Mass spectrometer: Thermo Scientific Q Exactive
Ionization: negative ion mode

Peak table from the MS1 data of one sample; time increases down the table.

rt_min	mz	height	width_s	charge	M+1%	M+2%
2.35	229.196	2.1e5	3	-	-	-
2.35	626.270	1.4e5	2	-	-	-
2.35	369.320	1.3e5	3	-	-	-
2.35	303.607	1.2e5	2	-	-	-
2.35	468.120	3.2e5	2	-	-	-
2.35	659.503	3.2e5	4	1	46	30
2.35	337.168	2.5e5	4	-	-	-
2.35	325.311	2.3e5	4	-	-	-
2.35	316.236	1.7e5	4	-	-	-
2.35	370.153	1.7e5	1	-	-	-
2.35	317.212	1.5e5	3	-	-	-
2.36	335.295	3.7e5	5	-	-	-
2.36	289.217	2.9e5	5	-	-	-
2.36	441.267	2.4e5	4	-	-	-
2.36	287.124	1.8e5	2	-	-	-
2.36	425.236	1.7e5	5	-	-	-
2.36	363.209	6.9e5	5	1	23	-
2.36	95.952	6.5e5	2	-	-	-
2.36	612.507	6.2e5	4	-	-	-
2.36	323.188	5.5e5	4	-	-	-
2.36	399.220	5.5e5	4	-	-	-
2.36	635.504	3.9e5	4	1	65	-
2.36	143.107	3.9e5	48	-	-	-
2.36	312.298	3.6e5	5	-	-	-
2.36	250.027	3.5e5	4	-	-	-
2.36	225.113	3.3e5	8	-	-	-
2.36	257.228	3.2e5	5	-	-	-
2.36	338.314	2.8e5	5	-	-	-
2.36	345.244	2.5e5	4	-	-	-
2.36	404.150	2.4e5	3	-	-	-
2.36	259.233	2.3e5	2	-	-	-
2.36	73.249	1.9e5	3	-	-	-
2.36	80.965	1.8e5	5	-	-	-
2.36	691.329	1.7e5	3	-	-	-
2.36	335.653	1.7e5	2	-	-	-
2.36	316.632	1.6e5	5	-	-	-
2.36	287.202	1.4e5	2	-	-	-
2.37	153.981	1.0e6	9	-	-	-
2.37	609.488	9.8e5	5	1	47	-
2.37	629.457	7.3e5	3	1	52	-
2.37	288.609	5.2e5	3	2	44	-
2.37	457.153	3.6e5	3	-	-	-
2.37	614.523	3.1e5	3	-	-	-
2.37	168.066	2.3e5	5	-	-	-
2.37	637.282	2.3e5	7	-	-	-
2.37	263.013	2.1e5	3	-	-	-
2.37	481.282	2.0e5	3	-	-	-
2.37	594.221	1.7e5	10	-	-	-
2.37	295.103	4.7e5	7	-	-	-
2.37	304.065	4.0e5	3	-	-	-
2.37	73.029	3.7e5	72	-	-	-
2.37	380.255	3.2e5	2	-	-	-
2.37	299.259	2.7e5	6	-	-	-
2.37	576.230	2.4e5	4	-	-	-
2.37	603.441	2.4e5	2	-	-	-
2.37	355.167	2.1e5	2	-	-	-
2.37	421.298	2.0e5	3	-	-	-
2.37	593.551	1.8e5	3	-	-	-
2.38	320.169	1.1e6	5	1	31	-
2.38	279.080	9.3e5	2	-	-	-
2.38	255.099	4.9e5	1	-	-	-
2.38	199.097	3.1e5	4	-	-	-
2.38	84.951	2.8e5	3	-	-	-
2.38	615.535	2.5e5	3	-	-	-
2.38	323.295	2.1e5	4	-	-	-
2.38	365.224	2.1e5	2	-	-	-
2.38	230.013	2.0e5	2	-	-	-
2.38	255.992	1.9e5	4	-	-	-
2.38	259.969	1.8e5	3	-	-	-
2.38	397.204	1.8e5	4	-	-	-
2.38	801.490	1.7e5	3	-	-	-
2.38	509.293	1.7e5	2	-	-	-
2.38	613.519	8.0e5	4	-	-	-
2.38	182.046	7.4e5	6	-	-	-
2.38	327.959	7.1e5	5	-	-	-
2.38	203.002	3.3e5	4	-	-	-
2.38	591.535	3.0e5	3	-	-	-
2.39	82.954	7.4e5	4	-	-	-
2.39	254.623	6.8e5	5	2	48	-
2.39	191.180	5.4e5	2	-	-	-
2.39	480.278	5.1e5	4	-	-	-
2.39	589.518	4.9e5	4	1	39	-
2.39	284.423	4.9e5	3	-	-	-
2.39	96.960	4.6e5	6	-	-	-
2.39	339.209	3.3e5	5	-	-	-
2.39	304.408	3.3e5	3	-	-	-
2.39	111.975	2.0e5	2	-	-	-
2.39	156.963	2.0e5	2	-	-	-
2.39	562.492	7.3e5	4	-	-	-
2.39	581.457	6.1e5	5	-	-	-
2.39	112.971	5.7e5	5	-	-	-
2.39	293.248	4.5e5	4	-	-	-
2.39	335.152	4.3e5	6	-	-	-
2.39	511.272	3.7e5	7	-	-	-
2.39	309.171	3.0e5	5	-	-	-
2.39	93.034	2.4e5	10	-	-	-
2.40	375.221	7.7e5	6	-	-	-
2.40	289.617	6.4e5	5	-	-	-
2.40	301.051	5.6e5	5	3	87	-
2.40	294.619	4.7e5	7	-	-	-
